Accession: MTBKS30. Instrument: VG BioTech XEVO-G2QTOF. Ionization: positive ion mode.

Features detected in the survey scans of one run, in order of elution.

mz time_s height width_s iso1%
142.958 828 3.4e2 4 -
100.932 828 2.0e2 3 -
97.969 830 5.4e2 8 -
143.959 831 4.6e2 8 -
184.985 831 2.4e2 12 -
142.966 831 1.5e2 3 -
145.930 832 3.8e2 5 -
128.952 832 3.7e2 2 -
139.965 832 3.3e2 5 -
146.937 832 4.1e2 21 -
182.961 832 2.0e2 6 -
154.965 832 1.9e2 3 -
139.958 832 1.6e2 4 -
136.948 833 3.0e2 3 -
258.887 833 1.3e2 1 -
161.968 834 1.9e2 5 -
116.946 834 1.6e2 3 -
156.966 834 1.6e2 7 -
163.937 835 4.6e2 3 -
142.960 835 3.8e2 2 -
187.959 835 1.6e2 4 -
136.951 837 4.5e2 7 -
117.935 837 2.4e2 2 -
159.960 837 1.7e2 4 -
139.963 837 5.1e2 16 -
145.927 837 3.1e2 4 -
164.947 837 2.5e2 7 -
182.964 837 2.0e2 5 -
147.929 837 1.5e2 4 -
117.933 840 2.7e2 4 -
187.964 840 1.8e2 4 -
145.952 840 1.7e2 4 -
156.967 842 1.7e2 2 -
154.967 842 1.9e2 4 -
184.988 842 2.1e2 2 -
100.931 842 1.8e2 13 -
107.946 842 1.4e2 2 -
145.953 843 1.6e2 2 -
136.956 843 2.2e2 2 -
182.955 844 1.3e2 3 -
164.943 844 1.4e2 3 -
107.952 844 2.8e2 2 -
186.983 845 1.5e2 3 -
159.963 845 3.3e2 2 20
145.926 845 2.4e2 6 -
156.962 846 1.7e2 3 -
182.966 846 1.6e2 5 -
116.950 846 1.3e2 1 -
182.985 846 6.4e2 20 -
143.960 846 4.2e2 19 -
142.961 846 3.9e2 7 -
117.936 846 2.4e2 3 -
145.955 846 1.5e2 1 -
161.972 847 1.6e2 5 -
182.960 847 2.3e2 3 -
186.980 847 1.3e2 3 -
107.948 848 1.7e2 3 -
136.953 849 2.4e2 4 -
139.959 849 1.8e2 2 -
96.961 851 2.0e2 7 -
117.934 851 3.5e2 2 -
156.970 851 1.3e2 5 -
117.938 852 2.0e2 4 -
145.929 853 3.5e2 2 -
183.986 853 1.4e2 2 -
235.870 853 1.3e2 3 -
131.930 853 1.2e2 3 -
107.950 854 2.7e2 2 -
113.965 855 5.4e2 8 -
96.961 855 2.2e2 6 -
164.948 855 1.4e2 5 -
184.992 855 1.5e2 2 -
113.963 856 5.5e2 12 -
159.963 856 2.4e2 3 -
139.960 858 2.2e2 4 -
258.885 858 1.7e2 5 -
145.925 858 2.0e2 4 -
156.966 858 2.0e2 5 -
182.962 858 1.8e2 3 -
187.953 859 1.3e2 2 -
140.995 859 1.6e2 1 -
164.950 859 1.4e2 2 -
171.994 860 1.7e2 5 -
161.969 860 1.5e2 7 -
143.965 860 1.4e2 2 -
97.968 862 2.8e2 5 -
184.986 862 2.5e2 7 -
107.954 862 1.3e2 3 -
143.959 863 4.5e2 3 -
139.961 863 2.2e2 3 -
184.979 863 1.3e2 1 -
163.940 864 6.1e2 13 -
159.962 864 2.3e2 4 -
145.930 864 3.5e2 3 -
171.993 864 1.7e2 1 -
158.004 864 1.7e2 3 -
107.951 865 4.0e2 5 -
117.934 865 3.7e2 9 -
96.962 865 3.2e2 3 -
184.990 867 1.8e2 4 -
136.948 867 1.3e2 5 -
156.965 867 1.8e2 7 -
182.964 868 1.6e2 3 -
145.957 868 1.5e2 2 -
184.986 869 2.2e2 3 -
96.960 869 2.0e2 5 -
163.943 870 4.5e2 4 -
89.940 870 1.3e2 2 -
143.962 870 3.6e2 6 -
143.952 871 1.6e2 3 -
159.962 871 2.6e2 1 -
148.977 871 1.4e2 8 -
182.986 872 4.4e2 3 -
145.927 872 2.5e2 4 -
142.962 872 3.2e2 5 -
146.939 872 2.1e2 5 -
149.929 872 1.2e2 1 -
164.948 873 1.5e2 8 -
143.957 873 3.5e2 8 -
182.960 873 1.7e2 7 -
153.128 873 1.5e2 3 -
139.964 874 3.6e2 9 -
136.953 874 1.7e2 5 -
184.990 876 1.5e2 6 -
154.966 876 1.7e2 3 -
142.956 876 1.7e2 5 -
146.935 876 1.4e2 4 -
171.995 876 1.7e2 1 -
113.969 876 1.4e2 4 -
139.956 876 1.4e2 2 -
182.984 877 4.2e2 7 -
145.955 877 2.2e2 4 -
89.939 878 1.3e2 6 -
187.964 878 1.4e2 7 -
187.956 878 1.5e2 2 -
183.989 878 1.3e2 2 -
97.968 879 2.8e2 9 -
184.985 880 2.8e2 2 -
97.966 880 1.8e2 3 -
146.932 880 1.8e2 2 -
142.961 880 2.6e2 2 -
156.965 880 2.5e2 12 11
107.946 880 1.3e2 4 -
154.967 881 1.8e2 2 -
107.950 881 3.2e2 4 -
113.964 882 4.6e2 8 -
139.960 882 2.2e2 2 -
145.930 883 3.4e2 8 -
154.964 883 1.7e2 4 -
182.961 883 1.8e2 2 -
146.935 883 1.8e2 6 -
276.896 885 1.5e2 4 -
142.960 885 2.8e2 4 -
159.967 886 4.1e2 21 -
263.861 886 1.3e2 4 -
145.932 886 2.0e2 2 -
182.965 886 1.3e2 2 -
258.889 886 1.4e2 3 -
143.960 887 3.7e2 3 -
171.996 887 1.3e2 2 -
97.969 887 2.9e2 2 -
223.064 887 1.3e2 3 -
142.954 888 1.8e2 5 -
146.936 889 1.8e2 7 -
187.958 889 1.4e2 2 -
143.957 890 3.6e2 3 -
139.960 890 2.0e2 3 -
182.963 890 1.5e2 2 -
113.959 891 2.5e2 4 -
156.963 892 1.8e2 4 -
107.950 894 3.1e2 5 -
97.972 894 1.7e2 5 -
139.961 895 1.6e2 3 -
149.935 895 1.2e2 3 -
145.932 895 2.5e2 6 -
153.128 895 1.6e2 4 -
96.960 895 3.4e2 2 -
142.961 896 3.0e2 3 -
117.935 896 3.5e2 2 -
171.993 896 2.1e2 1 -
182.963 897 1.5e2 2 -
96.961 897 2.4e2 3 -
